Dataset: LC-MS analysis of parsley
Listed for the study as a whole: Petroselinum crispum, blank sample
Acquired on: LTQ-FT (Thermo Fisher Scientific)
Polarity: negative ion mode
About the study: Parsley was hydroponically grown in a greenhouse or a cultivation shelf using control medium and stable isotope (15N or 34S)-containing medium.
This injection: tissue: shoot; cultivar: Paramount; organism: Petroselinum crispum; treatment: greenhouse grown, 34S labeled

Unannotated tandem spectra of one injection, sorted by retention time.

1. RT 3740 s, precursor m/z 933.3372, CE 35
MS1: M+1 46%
(915.798, 46) (889.310, 1000) (874.597, 93) (873.072, 61) (871.395, 51) (799.122, 304) (613.186, 73) (585.302, 195)
(499.344, 123) (415.072, 122)

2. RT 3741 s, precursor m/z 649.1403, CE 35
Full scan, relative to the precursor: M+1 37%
(632.494, 50) (628.427, 49) (611.821, 96) (606.166, 1000) (602.851, 89) (587.310, 74) (517.708, 93) (417.291, 61)
(344.124, 53) (298.095, 55)

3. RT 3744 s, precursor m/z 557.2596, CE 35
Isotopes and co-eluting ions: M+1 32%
(539.290, 56) (534.885, 33) (513.106, 1000) (497.254, 67) (471.169, 32) (439.441, 46) (174.970, 25)

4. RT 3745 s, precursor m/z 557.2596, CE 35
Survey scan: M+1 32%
(543.718, 47) (540.461, 134) (539.276, 279) (530.302, 61) (514.030, 1000) (498.533, 50) (497.275, 201) (472.126, 71)
(439.390, 105) (175.012, 75)

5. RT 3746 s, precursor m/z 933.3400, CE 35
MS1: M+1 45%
(914.525, 123) (905.852, 96) (889.302, 1000) (873.325, 172) (846.476, 308) (834.823, 96) (768.733, 129) (695.547, 95)
(595.248, 85) (587.428, 167)

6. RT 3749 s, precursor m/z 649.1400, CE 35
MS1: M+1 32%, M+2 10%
(631.458, 30) (630.108, 46) (605.217, 1000) (603.433, 20) (587.290, 34)

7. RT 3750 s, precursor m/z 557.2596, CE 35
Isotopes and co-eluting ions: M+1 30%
(540.243, 188) (539.262, 167) (535.508, 67) (514.206, 1000) (513.408, 67) (512.319, 97) (497.289, 124) (489.438, 40)
(439.529, 51) (175.079, 48)

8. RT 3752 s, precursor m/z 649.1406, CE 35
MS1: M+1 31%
(631.031, 57) (618.211, 22) (617.411, 25) (605.233, 1000) (603.324, 24)

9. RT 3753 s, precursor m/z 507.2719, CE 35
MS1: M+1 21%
(415.344, 20) (279.339, 1000) (152.999, 28)

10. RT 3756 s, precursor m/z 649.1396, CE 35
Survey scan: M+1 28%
(631.273, 58) (618.737, 25) (605.302, 1000)

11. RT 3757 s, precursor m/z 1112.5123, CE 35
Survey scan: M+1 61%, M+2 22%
(1094.469, 612) (1093.634, 274) (1019.443, 53) (983.509, 379) (982.677, 167) (965.504, 35) (839.444, 1000) (838.556, 203)
(837.328, 46) (821.460, 62)

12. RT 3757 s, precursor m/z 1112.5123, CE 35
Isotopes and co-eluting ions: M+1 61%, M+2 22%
(1095.366, 830) (1094.463, 250) (1077.438, 64) (1069.562, 61) (1020.447, 65) (984.480, 427) (983.405, 222) (840.473, 1000)
(839.397, 476) (822.353, 81)

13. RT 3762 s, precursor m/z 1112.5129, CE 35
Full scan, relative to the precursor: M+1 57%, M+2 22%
(1094.388, 697) (1093.532, 272) (1076.486, 59) (1019.367, 66) (983.463, 409) (982.710, 136) (839.491, 1000) (838.599, 304)
(837.592, 67) (821.397, 59)

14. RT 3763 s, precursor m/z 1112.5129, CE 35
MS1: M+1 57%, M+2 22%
(1095.382, 672) (1094.432, 671) (1077.303, 55) (1020.342, 47) (1019.396, 76) (984.430, 321) (983.422, 358) (840.415, 668)
(839.416, 1000) (821.595, 51)

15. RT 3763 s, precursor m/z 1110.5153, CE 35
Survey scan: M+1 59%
(1092.411, 731) (1074.388, 76) (1066.570, 66) (1048.465, 42) (1017.488, 37) (981.414, 419) (963.463, 24) (937.628, 26)
(837.421, 1000) (819.448, 42)

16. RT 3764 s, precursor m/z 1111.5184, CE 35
(1093.446, 991) (1092.409, 589) (1075.304, 80) (1067.472, 65) (1066.550, 70) (1018.414, 61) (982.516, 436) (981.461, 256)
(838.534, 875) (837.526, 1000)

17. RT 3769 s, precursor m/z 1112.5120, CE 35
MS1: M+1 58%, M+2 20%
(1094.456, 729) (1093.577, 111) (1068.326, 42) (1019.479, 51) (983.426, 453) (982.201, 43) (839.494, 1000) (838.575, 165)
(837.364, 41) (821.424, 71)

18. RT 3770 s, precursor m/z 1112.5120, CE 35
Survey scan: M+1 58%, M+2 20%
(1095.363, 832) (1094.478, 284) (1077.468, 54) (1069.411, 61) (1020.547, 63) (984.483, 431) (983.384, 145) (840.439, 1000)
(839.380, 627) (822.485, 64)

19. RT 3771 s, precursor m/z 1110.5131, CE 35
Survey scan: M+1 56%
(1093.294, 29) (1092.391, 719) (1091.789, 50) (1074.477, 34) (1066.647, 42) (981.424, 464) (963.326, 33) (937.429, 32)
(924.377, 28) (837.412, 1000)

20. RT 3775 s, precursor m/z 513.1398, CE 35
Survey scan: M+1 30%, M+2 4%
(494.523, 25) (492.855, 25) (469.260, 349) (381.211, 26) (367.004, 42) (349.186, 1000) (307.049, 37) (291.230, 28)
(217.063, 24) (162.995, 559)

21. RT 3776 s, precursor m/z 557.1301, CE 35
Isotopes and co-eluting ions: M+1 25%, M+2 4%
(538.891, 20) (534.802, 25) (513.207, 1000) (471.249, 30)

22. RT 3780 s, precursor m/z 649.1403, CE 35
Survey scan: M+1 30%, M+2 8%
(631.369, 35) (630.339, 23) (617.424, 26) (605.268, 1000)

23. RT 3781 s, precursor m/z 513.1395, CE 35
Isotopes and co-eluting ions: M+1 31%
(494.867, 37) (470.974, 53) (469.206, 396) (466.986, 82) (367.090, 116) (349.059, 1000) (307.302, 30) (291.142, 28)
(210.979, 34) (163.041, 505)

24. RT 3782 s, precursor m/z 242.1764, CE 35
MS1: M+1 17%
(225.069, 1000) (181.128, 672)

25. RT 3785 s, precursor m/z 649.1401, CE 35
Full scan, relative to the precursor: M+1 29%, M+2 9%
(633.713, 27) (629.859, 22) (617.177, 74) (616.300, 28) (605.146, 1000) (603.628, 38) (602.356, 27)

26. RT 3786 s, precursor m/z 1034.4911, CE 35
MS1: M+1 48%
(1016.340, 1000) (998.441, 312) (997.738, 86) (980.490, 126) (972.604, 977) (954.436, 185) (905.384, 267) (699.509, 156)
(376.177, 134) (308.243, 91)

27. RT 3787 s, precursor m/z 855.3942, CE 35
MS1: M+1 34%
(813.691, 467) (811.379, 446) (809.727, 278) (795.444, 321) (789.231, 268) (577.389, 637) (575.360, 1000) (415.272, 381)
(413.350, 520) (277.241, 479)

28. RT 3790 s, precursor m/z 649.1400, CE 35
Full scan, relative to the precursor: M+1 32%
(631.259, 48) (630.308, 81) (617.510, 65) (605.195, 1000) (587.449, 20) (572.133, 22) (417.286, 35)

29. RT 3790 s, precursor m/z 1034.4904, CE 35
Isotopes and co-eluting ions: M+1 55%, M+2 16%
(1016.504, 874) (1015.860, 311) (998.463, 640) (997.779, 173) (980.458, 178) (972.428, 1000) (954.406, 228) (905.386, 203)
(376.048, 170) (308.092, 126)

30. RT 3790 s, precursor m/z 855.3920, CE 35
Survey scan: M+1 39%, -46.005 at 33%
(837.466, 287) (813.782, 220) (811.093, 240) (795.535, 208) (577.448, 932) (575.305, 641) (527.119, 198) (413.364, 575)
(279.308, 237) (277.270, 1000)

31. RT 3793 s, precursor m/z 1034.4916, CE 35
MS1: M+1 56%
(1016.471, 1000) (998.603, 332) (997.976, 212) (980.483, 146) (972.577, 693) (971.939, 235) (954.337, 171) (905.531, 161)
(376.204, 105) (308.192, 122)

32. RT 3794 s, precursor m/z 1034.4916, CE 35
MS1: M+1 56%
(1017.394, 1000) (1016.239, 212) (999.381, 695) (973.522, 894) (972.446, 206) (955.106, 227) (906.546, 128) (905.437, 127)
(376.015, 137) (308.088, 252)

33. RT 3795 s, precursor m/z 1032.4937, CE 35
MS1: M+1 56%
(1014.487, 1000) (996.347, 365) (978.471, 191) (970.433, 782) (952.328, 92) (903.120, 90) (841.468, 122) (697.431, 57)
(374.207, 120) (305.947, 274)

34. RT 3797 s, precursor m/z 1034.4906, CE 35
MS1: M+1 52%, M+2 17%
(1017.446, 1000) (1016.387, 251) (999.436, 374) (998.307, 158) (973.268, 788) (972.234, 154) (955.439, 201) (906.251, 126)
(905.277, 113) (308.203, 230)

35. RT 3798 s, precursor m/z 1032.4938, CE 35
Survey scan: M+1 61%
(1014.399, 863) (996.496, 475) (978.374, 193) (970.353, 1000) (952.406, 191) (913.877, 77) (903.370, 198) (882.211, 80)
(723.438, 79) (306.098, 457)

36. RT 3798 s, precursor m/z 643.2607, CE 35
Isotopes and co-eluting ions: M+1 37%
(625.367, 158) (607.593, 35) (606.385, 31) (601.223, 32) (599.336, 1000) (597.250, 48) (581.532, 44) (557.315, 27)
(545.230, 131) (491.241, 26)

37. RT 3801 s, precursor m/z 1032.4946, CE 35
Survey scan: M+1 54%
(1014.413, 1000) (996.454, 541) (978.457, 206) (970.492, 871) (952.411, 77) (903.227, 278) (741.281, 46) (697.413, 83)
(374.199, 120) (306.158, 510)

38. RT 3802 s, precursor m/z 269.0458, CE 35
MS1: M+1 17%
(251.202, 59) (241.044, 60) (227.161, 155) (224.993, 1000) (201.084, 193) (197.029, 66) (182.983, 155) (181.079, 78)
(151.041, 166) (148.958, 252)

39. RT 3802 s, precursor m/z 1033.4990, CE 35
(1015.423, 1000) (1014.556, 544) (997.439, 444) (996.580, 95) (971.488, 496) (953.468, 89) (904.528, 84) (903.494, 126)
(307.291, 153) (306.251, 347)

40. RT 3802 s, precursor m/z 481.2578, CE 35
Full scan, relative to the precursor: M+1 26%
(463.408, 32) (437.448, 31) (435.280, 41) (281.036, 23) (245.158, 1000) (227.068, 64) (153.061, 152)

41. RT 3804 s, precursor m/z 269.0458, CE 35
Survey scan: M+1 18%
(251.135, 58) (227.109, 159) (226.224, 82) (225.098, 1000) (201.075, 218) (197.084, 97) (183.045, 136) (181.074, 107)
(151.051, 178) (148.992, 262)

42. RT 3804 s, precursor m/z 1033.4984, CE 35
(1015.353, 750) (1014.439, 186) (997.456, 328) (996.486, 98) (979.435, 131) (971.444, 603) (970.399, 107) (904.411, 189)
(307.046, 140) (306.117, 1000)

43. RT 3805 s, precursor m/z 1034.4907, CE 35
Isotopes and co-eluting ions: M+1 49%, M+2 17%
(1018.371, 1000) (1017.283, 192) (1000.282, 436) (974.478, 425) (973.377, 306) (906.177, 162) (860.056, 118) (376.229, 103)
(309.300, 318) (308.225, 377)

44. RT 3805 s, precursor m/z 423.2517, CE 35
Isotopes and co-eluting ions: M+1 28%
(255.315, 1000)

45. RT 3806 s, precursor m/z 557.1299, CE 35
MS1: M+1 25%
(535.120, 28) (513.092, 1000) (471.208, 35) (349.286, 27) (226.963, 26)

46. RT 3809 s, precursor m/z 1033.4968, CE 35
(1015.284, 938) (1014.230, 485) (1008.661, 148) (997.438, 590) (996.278, 226) (971.449, 807) (970.420, 375) (904.355, 150)
(307.030, 265) (306.070, 1000)

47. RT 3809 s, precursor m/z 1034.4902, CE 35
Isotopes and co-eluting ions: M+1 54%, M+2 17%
(1018.354, 902) (1017.468, 238) (1000.512, 112) (992.333, 98) (974.331, 869) (956.366, 214) (906.249, 127) (700.557, 108)
(309.143, 266) (308.081, 1000)

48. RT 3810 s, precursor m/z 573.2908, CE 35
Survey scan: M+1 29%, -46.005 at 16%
(555.424, 57) (537.330, 22) (529.149, 85) (527.107, 1000) (473.126, 23) (291.319, 721) (253.200, 20)

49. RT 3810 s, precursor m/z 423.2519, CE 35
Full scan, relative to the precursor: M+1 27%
(255.272, 1000)

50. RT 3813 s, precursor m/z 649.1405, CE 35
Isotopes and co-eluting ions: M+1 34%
(639.821, 28) (631.290, 56) (617.300, 36) (607.285, 22) (605.190, 1000) (603.682, 34) (602.726, 44) (575.020, 27)
(572.875, 48) (563.078, 33)

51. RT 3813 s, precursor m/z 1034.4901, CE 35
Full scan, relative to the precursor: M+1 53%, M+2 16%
(1018.322, 811) (1017.245, 214) (1000.527, 544) (999.835, 207) (981.328, 182) (974.468, 601) (973.426, 200) (870.712, 144)
(309.167, 743) (308.136, 1000)

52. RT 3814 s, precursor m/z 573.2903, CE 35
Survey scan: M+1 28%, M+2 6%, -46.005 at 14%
(555.406, 60) (554.541, 21) (529.270, 94) (527.259, 1000) (526.590, 170) (473.078, 46) (411.480, 23) (291.313, 833)
(253.141, 37)

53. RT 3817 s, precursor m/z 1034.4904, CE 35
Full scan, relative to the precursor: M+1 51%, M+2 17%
(1016.468, 911) (1015.551, 282) (998.459, 376) (972.338, 623) (971.322, 116) (954.441, 164) (905.463, 138) (308.070, 1000)
(307.286, 218) (306.164, 354)

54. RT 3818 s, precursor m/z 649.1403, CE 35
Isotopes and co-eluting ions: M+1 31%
(627.150, 36) (612.935, 27) (606.626, 31) (605.244, 1000) (589.209, 26) (588.218, 32) (587.495, 21) (569.382, 33)
(545.323, 23) (487.266, 25)

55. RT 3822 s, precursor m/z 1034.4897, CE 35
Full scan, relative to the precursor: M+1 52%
(1016.302, 985) (1015.354, 168) (998.514, 315) (997.837, 126) (972.397, 755) (971.340, 187) (905.338, 108) (308.072, 1000)
(307.317, 113) (306.138, 300)

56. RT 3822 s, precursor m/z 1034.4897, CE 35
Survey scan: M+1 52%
(1017.487, 733) (1016.251, 461) (999.455, 280) (998.410, 228) (981.299, 76) (973.543, 383) (972.372, 333) (954.758, 138)
(309.128, 277) (308.090, 1000)

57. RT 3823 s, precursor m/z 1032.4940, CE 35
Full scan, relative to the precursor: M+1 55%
(1014.355, 758) (996.399, 402) (988.367, 57) (970.312, 358) (952.435, 132) (903.147, 164) (759.438, 77) (697.354, 124)
(374.279, 67) (306.022, 1000)

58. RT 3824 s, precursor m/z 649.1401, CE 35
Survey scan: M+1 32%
(630.231, 28) (605.265, 1000) (603.109, 29) (585.899, 21) (477.505, 20) (313.352, 21)

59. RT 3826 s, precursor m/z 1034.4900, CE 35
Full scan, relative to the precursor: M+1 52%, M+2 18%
(1016.438, 944) (1015.331, 297) (998.338, 489) (980.410, 201) (972.533, 522) (971.832, 257) (954.526, 246) (843.429, 148)
(308.085, 1000) (306.039, 223)

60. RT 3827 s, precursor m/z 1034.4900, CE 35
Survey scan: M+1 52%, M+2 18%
(1017.330, 683) (1016.405, 162) (999.562, 343) (998.852, 214) (973.494, 381) (972.352, 113) (954.635, 109) (905.710, 122)
(309.281, 175) (308.136, 1000)

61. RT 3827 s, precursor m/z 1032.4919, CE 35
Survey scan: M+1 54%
(1014.390, 968) (996.430, 556) (970.426, 667) (952.404, 106) (947.276, 163) (936.565, 103) (927.724, 126) (903.284, 139)
(723.457, 109) (306.150, 1000)

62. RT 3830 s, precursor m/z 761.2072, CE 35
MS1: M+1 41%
(717.170, 223) (655.299, 253) (617.138, 363) (615.156, 1000) (573.275, 694) (571.147, 632) (509.193, 107) (469.244, 89)
(427.279, 465) (409.308, 180)

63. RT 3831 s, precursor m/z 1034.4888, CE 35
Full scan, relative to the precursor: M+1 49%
(1017.497, 809) (1016.193, 77) (999.452, 840) (973.401, 490) (955.464, 250) (906.273, 451) (859.538, 88) (639.315, 74)
(308.991, 92) (308.071, 1000)

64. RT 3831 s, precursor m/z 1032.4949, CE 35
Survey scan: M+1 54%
(1014.272, 1000) (1000.329, 75) (995.888, 160) (978.522, 109) (970.412, 553) (952.196, 145) (903.547, 182) (894.297, 77)
(336.257, 96) (306.048, 457)

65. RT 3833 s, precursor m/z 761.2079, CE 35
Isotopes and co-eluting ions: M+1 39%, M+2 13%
(717.231, 291) (655.305, 274) (617.063, 450) (615.212, 1000) (573.288, 964) (571.181, 776) (509.222, 201) (469.107, 171)
(451.132, 126) (427.318, 501)

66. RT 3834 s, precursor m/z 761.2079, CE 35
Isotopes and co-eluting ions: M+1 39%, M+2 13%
(718.278, 287) (656.161, 370) (618.169, 300) (616.172, 994) (615.153, 388) (574.285, 1000) (572.155, 642) (571.215, 374)
(428.195, 259) (427.229, 262)

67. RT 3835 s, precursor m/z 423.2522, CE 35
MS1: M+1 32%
(255.248, 1000)

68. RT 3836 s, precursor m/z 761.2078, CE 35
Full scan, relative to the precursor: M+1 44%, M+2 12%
(717.306, 149) (655.242, 254) (617.105, 381) (615.232, 1000) (573.185, 633) (571.125, 725) (509.323, 139) (469.340, 124)
(427.251, 399) (409.266, 135)

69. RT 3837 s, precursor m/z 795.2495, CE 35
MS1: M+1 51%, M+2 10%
(772.618, 68) (763.245, 27) (751.289, 1000) (748.729, 58) (730.880, 137) (706.459, 25) (631.547, 20) (562.726, 27)
(545.167, 33) (539.237, 24)

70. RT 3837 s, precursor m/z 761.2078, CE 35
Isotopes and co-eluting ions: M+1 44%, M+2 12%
(656.335, 304) (618.191, 358) (616.192, 1000) (615.203, 593) (574.288, 646) (573.221, 320) (572.138, 590) (571.172, 434)
(428.287, 331) (427.252, 296)

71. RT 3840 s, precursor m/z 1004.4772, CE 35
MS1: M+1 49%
(986.147, 166) (942.644, 144) (938.928, 23) (825.041, 22) (819.467, 20) (308.175, 1000) (305.999, 121) (290.335, 50)

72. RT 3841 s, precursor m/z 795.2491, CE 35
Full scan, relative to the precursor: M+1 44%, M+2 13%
(776.702, 30) (775.867, 24) (773.031, 126) (751.249, 1000) (748.493, 49) (735.101, 27) (734.453, 26) (730.967, 25)
(612.955, 29) (562.832, 31)

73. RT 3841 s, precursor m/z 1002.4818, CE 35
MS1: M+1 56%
(984.346, 507) (958.426, 56) (940.203, 68) (924.134, 51) (873.599, 26) (839.999, 30) (484.440, 22) (306.123, 1000)
(288.088, 53)

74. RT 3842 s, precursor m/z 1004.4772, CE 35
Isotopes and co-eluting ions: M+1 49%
(987.191, 234) (986.101, 81) (963.163, 38) (943.515, 209) (917.221, 60) (736.908, 38) (587.084, 39) (309.156, 326)
(308.151, 1000) (290.132, 65)

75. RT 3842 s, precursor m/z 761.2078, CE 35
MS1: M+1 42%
(718.340, 243) (618.185, 345) (616.231, 1000) (615.146, 351) (574.205, 652) (573.225, 223) (572.143, 614) (571.151, 405)
(428.268, 402) (427.236, 317)

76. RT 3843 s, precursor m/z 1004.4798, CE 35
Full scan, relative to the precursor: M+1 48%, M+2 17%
(986.389, 188) (985.520, 49) (942.492, 118) (941.515, 21) (856.252, 23) (308.134, 1000) (307.252, 38) (306.178, 170)

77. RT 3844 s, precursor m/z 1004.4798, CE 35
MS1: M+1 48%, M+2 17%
(987.434, 310) (986.054, 159) (961.836, 25) (943.601, 84) (917.344, 34) (785.090, 46) (587.042, 70) (309.140, 253)
(308.079, 1000) (306.210, 28)

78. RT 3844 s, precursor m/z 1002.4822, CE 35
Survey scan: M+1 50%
(984.312, 204) (940.403, 155) (306.116, 1000)

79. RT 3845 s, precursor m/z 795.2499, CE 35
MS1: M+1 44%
(772.367, 72) (771.394, 36) (751.181, 1000) (748.667, 26) (730.948, 78) (563.342, 34)

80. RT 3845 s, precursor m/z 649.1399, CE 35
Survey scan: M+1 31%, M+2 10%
(632.091, 35) (631.256, 24) (630.541, 42) (617.341, 38) (612.230, 32) (605.308, 1000) (604.692, 142) (603.124, 58)
(589.383, 37) (451.398, 25)

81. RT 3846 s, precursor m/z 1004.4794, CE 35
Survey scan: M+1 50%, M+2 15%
(986.300, 321) (942.473, 151) (308.255, 1000) (307.115, 97) (306.060, 220) (290.132, 61)

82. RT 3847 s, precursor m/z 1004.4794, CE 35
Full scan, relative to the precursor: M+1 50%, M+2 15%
(987.480, 210) (986.828, 56) (986.037, 169) (943.827, 43) (943.175, 127) (917.512, 45) (872.985, 22) (586.993, 36)
(309.092, 271) (308.053, 1000)

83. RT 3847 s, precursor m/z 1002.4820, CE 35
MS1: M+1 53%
(984.298, 217) (958.462, 24) (940.465, 148) (914.147, 32) (911.040, 56) (886.622, 26) (854.733, 23) (662.234, 32)
(306.168, 1000) (288.147, 28)

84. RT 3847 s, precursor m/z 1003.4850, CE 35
(985.427, 496) (959.501, 27) (957.641, 53) (941.631, 104) (940.597, 28) (858.662, 88) (719.081, 47) (307.158, 422)
(306.090, 1000) (288.176, 68)

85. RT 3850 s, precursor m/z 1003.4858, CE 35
(985.398, 208) (941.631, 142) (931.049, 49) (916.531, 33) (881.328, 40) (826.991, 28) (654.758, 67) (307.149, 286)
(306.067, 1000) (288.086, 74)

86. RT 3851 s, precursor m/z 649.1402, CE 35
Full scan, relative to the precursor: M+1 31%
(640.023, 25) (631.369, 25) (630.455, 25) (605.241, 1000) (603.231, 37) (595.508, 20) (587.352, 40) (500.307, 33)
(485.132, 27)

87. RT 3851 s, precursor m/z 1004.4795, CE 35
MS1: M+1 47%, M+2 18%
(988.451, 318) (986.928, 557) (958.608, 101) (944.436, 531) (870.004, 151) (677.932, 253) (582.052, 254) (310.107, 167)
(309.119, 710) (308.191, 1000)

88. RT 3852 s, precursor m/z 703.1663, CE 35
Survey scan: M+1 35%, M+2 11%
(659.023, 1000) (657.424, 21) (617.085, 56) (615.298, 30) (451.199, 76)

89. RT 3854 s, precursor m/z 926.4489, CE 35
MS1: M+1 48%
(908.399, 1000) (907.480, 180) (882.506, 296) (865.331, 135) (839.598, 995) (838.918, 649) (821.503, 886) (820.639, 174)
(545.307, 200) (327.113, 633)

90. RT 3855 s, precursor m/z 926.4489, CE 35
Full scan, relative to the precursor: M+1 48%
(909.403, 805) (908.610, 141) (883.439, 180) (840.409, 1000) (839.357, 247) (822.448, 659) (821.298, 123) (546.330, 109)
(328.261, 143) (327.143, 386)

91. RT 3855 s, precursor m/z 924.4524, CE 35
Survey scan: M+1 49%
(906.340, 830) (880.440, 270) (863.428, 70) (837.463, 1000) (819.380, 643) (793.486, 104) (561.345, 129) (543.356, 146)
(325.265, 405) (308.283, 74)

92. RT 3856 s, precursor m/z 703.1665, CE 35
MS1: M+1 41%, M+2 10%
(659.077, 1000) (617.113, 40) (451.318, 48)

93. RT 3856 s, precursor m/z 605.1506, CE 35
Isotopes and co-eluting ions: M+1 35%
(587.223, 20) (563.280, 697) (545.217, 337) (473.265, 324) (443.265, 47) (431.174, 23) (311.196, 52) (269.145, 1000)

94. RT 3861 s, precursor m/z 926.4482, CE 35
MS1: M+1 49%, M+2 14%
(908.361, 976) (882.380, 281) (839.549, 1000) (838.912, 396) (821.453, 761) (820.733, 135) (795.343, 182) (563.260, 182)
(545.300, 213) (327.309, 531)

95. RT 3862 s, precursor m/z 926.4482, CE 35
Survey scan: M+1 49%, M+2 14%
(909.407, 707) (908.475, 378) (883.476, 186) (840.358, 1000) (839.409, 509) (822.324, 620) (821.343, 293) (545.235, 180)
(328.218, 183) (327.207, 442)

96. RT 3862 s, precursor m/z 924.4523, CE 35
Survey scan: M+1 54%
(906.369, 770) (880.395, 241) (863.418, 94) (837.358, 1000) (819.379, 636) (793.419, 104) (561.295, 118) (543.301, 160)
(325.226, 519) (308.137, 81)

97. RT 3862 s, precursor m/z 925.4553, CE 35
(907.403, 847) (906.398, 683) (881.389, 219) (880.437, 242) (838.435, 1000) (837.438, 945) (820.477, 673) (819.407, 496)
(543.374, 217) (325.205, 571)

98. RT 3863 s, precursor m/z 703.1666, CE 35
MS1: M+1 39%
(659.116, 1000) (617.069, 68) (615.134, 32) (451.232, 84)

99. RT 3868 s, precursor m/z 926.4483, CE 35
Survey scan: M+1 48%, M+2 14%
(908.463, 644) (907.717, 171) (882.527, 200) (839.529, 1000) (838.541, 149) (821.495, 442) (820.829, 196) (795.414, 104)
(545.303, 147) (327.280, 393)

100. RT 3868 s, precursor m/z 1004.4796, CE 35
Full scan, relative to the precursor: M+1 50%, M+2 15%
(986.317, 161) (985.425, 55) (942.512, 135) (941.382, 41) (308.155, 1000) (306.031, 153) (290.122, 41)

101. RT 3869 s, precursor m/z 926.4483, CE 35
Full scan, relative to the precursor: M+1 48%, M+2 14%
(909.426, 809) (908.372, 170) (883.462, 241) (840.476, 1000) (839.600, 334) (822.411, 629) (821.427, 157) (546.346, 179)
(328.274, 154) (327.212, 349)

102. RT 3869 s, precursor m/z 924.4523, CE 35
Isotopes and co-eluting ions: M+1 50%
(906.411, 752) (880.502, 237) (863.537, 70) (837.473, 1000) (819.414, 648) (793.525, 109) (561.273, 124) (543.344, 176)
(325.204, 379) (308.176, 71)

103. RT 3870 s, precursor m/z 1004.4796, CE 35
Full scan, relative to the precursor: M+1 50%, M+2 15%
(987.273, 224) (986.277, 124) (951.615, 35) (943.948, 33) (943.295, 31) (942.549, 76) (875.830, 40) (309.087, 206)
(308.051, 1000) (290.188, 51)

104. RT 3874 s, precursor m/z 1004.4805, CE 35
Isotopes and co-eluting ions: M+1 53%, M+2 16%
(986.489, 112) (985.560, 21) (942.493, 51) (308.181, 1000) (306.212, 76) (290.063, 54)

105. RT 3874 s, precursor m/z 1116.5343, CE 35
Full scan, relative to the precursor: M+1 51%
(1098.542, 590) (1097.822, 376) (1072.565, 323) (1055.370, 135) (1029.456, 1000) (1028.565, 345) (1011.418, 780) (1010.620, 228)
(985.514, 142) (707.324, 167)

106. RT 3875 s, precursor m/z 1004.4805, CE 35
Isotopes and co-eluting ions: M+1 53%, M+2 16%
(987.309, 262) (985.902, 90) (961.332, 109) (959.457, 88) (947.462, 107) (943.279, 79) (824.568, 54) (577.866, 78)
(309.079, 292) (308.105, 1000)

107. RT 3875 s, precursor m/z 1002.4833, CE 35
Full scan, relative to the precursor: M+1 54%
(984.271, 307) (956.146, 33) (940.456, 55) (912.568, 62) (872.887, 39) (820.432, 35) (811.468, 35) (695.703, 31)
(306.181, 1000) (287.974, 80)

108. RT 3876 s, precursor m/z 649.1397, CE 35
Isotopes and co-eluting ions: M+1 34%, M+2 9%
(631.285, 40) (605.211, 1000) (602.487, 53) (589.548, 20) (557.480, 26)

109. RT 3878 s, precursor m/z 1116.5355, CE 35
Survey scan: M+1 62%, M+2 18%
(1098.454, 1000) (1097.645, 214) (1072.486, 420) (1055.421, 147) (1029.504, 960) (1028.495, 312) (1011.397, 770) (1010.634, 245)
(985.372, 147) (707.280, 182)

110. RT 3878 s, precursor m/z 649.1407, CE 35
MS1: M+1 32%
(631.275, 107) (605.221, 1000) (589.487, 35)

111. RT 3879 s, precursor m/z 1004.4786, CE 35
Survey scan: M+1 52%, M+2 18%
(986.170, 153) (983.784, 25) (972.671, 25) (942.371, 48) (916.618, 31) (659.388, 26) (588.282, 93) (361.072, 29)
(308.089, 1000) (290.232, 57)

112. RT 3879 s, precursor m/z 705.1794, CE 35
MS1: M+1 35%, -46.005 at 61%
(661.176, 1000) (659.948, 70)

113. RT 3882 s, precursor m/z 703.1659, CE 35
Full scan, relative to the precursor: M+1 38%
(659.124, 1000) (617.126, 32) (615.418, 21) (451.257, 85)

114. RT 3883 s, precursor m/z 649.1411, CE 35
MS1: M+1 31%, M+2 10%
(631.226, 38) (612.184, 26) (605.311, 1000) (603.080, 58) (586.474, 25)

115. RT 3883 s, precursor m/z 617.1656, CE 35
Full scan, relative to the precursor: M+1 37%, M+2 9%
(599.354, 30) (573.228, 559) (571.170, 23) (471.096, 43) (453.270, 163) (423.319, 24) (409.156, 1000) (289.218, 34)
(211.037, 28)

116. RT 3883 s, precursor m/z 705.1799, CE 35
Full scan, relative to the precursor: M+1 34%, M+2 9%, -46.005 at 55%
(661.284, 1000) (660.242, 87) (659.289, 26) (619.177, 28)

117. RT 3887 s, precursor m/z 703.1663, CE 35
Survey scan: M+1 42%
(659.183, 1000) (658.499, 42) (617.089, 38) (615.301, 31) (451.185, 57)

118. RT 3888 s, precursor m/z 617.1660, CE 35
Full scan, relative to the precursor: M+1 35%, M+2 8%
(599.092, 24) (597.153, 22) (573.235, 576) (570.813, 21) (471.200, 47) (453.224, 127) (409.193, 1000) (289.079, 42)
(211.116, 42) (210.179, 30)
